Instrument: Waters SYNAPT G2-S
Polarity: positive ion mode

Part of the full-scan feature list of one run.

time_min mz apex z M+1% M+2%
10.35 331.147 3.7e3 - - -
10.35 347.121 3.5e3 1 11 -
10.38 262.140 3.8e3 1 11 -
10.43 189.160 9.6e4 1 9 1
10.43 130.086 3.4e4 1 7 1
10.51 319.161 5.9e3 1 17 4
10.53 188.176 6.7e3 - - -
10.58 505.175 5.5e4 1 15 4
10.58 343.123 6.7e3 1 14 4
10.60 684.254 7.7e4 1 21 6
10.60 325.113 4.5e4 1 11 2
10.60 487.165 2.3e4 1 19 6
10.60 689.209 1.8e4 1 26 7
10.60 705.184 1.6e4 1 24 13
10.60 163.060 1.3e4 1 7 1
10.62 813.333 6.7e3 1 30 9
10.85 128.623 3.5e3 - - -
10.89 332.331 4.0e4 - - -
10.90 151.626 7.0e4 2 18 -
10.90 243.170 1.9e4 1 14 -
10.90 302.244 1.1e4 1 20 -
10.92 360.362 1.9e4 - - -
10.94 246.181 6.1e3 1 15 -
11.01 175.144 1.4e4 1 11 -
11.01 333.334 9.1e3 - - -
11.01 130.086 6.5e3 - - -
11.01 361.365 5.3e3 - - -
11.05 357.249 1.4e4 1 19 -
11.22 369.249 2.7e3 - - -
11.47 471.217 4.1e3 1 20 -
11.59 206.151 3.6e3 2 29 -
11.78 846.307 1.1e4 1 32 11
11.81 627.199 4.7e3 1 24 6
11.91 226.107 4.6e3 - - -
11.94 304.300 9.5e3 - - -
11.96 297.144 9.5e4 1 13 2
13.82 297.144 6.3e4 1 13 -
13.82 305.303 3.1e3 - - -
13.87 188.176 1.1e4 - - -
13.87 171.149 9.0e3 - - -
13.87 226.107 3.7e3 1 13 -
13.89 100.076 4.3e3 - - -
13.96 758.220 1.5e4 1 68 55
14.04 832.240 1.8e4 1 82 65
14.70 550.627 8.4e3 - - -
14.78 551.630 3.4e3 - - -
15.18 686.200 6.5e3 - - -
16.11 687.199 2.9e3 - - -
16.33 685.202 8.2e3 - - -
16.74 612.181 3.9e3 - - -
16.76 611.183 5.0e3 - - -
16.85 610.182 8.9e3 - - -
17.87 176.876 2.8e3 - - -
19.08 124.024 3.9e3 - - -
19.40 240.987 4.6e3 - - -
19.84 256.964 6.6e3 - - -
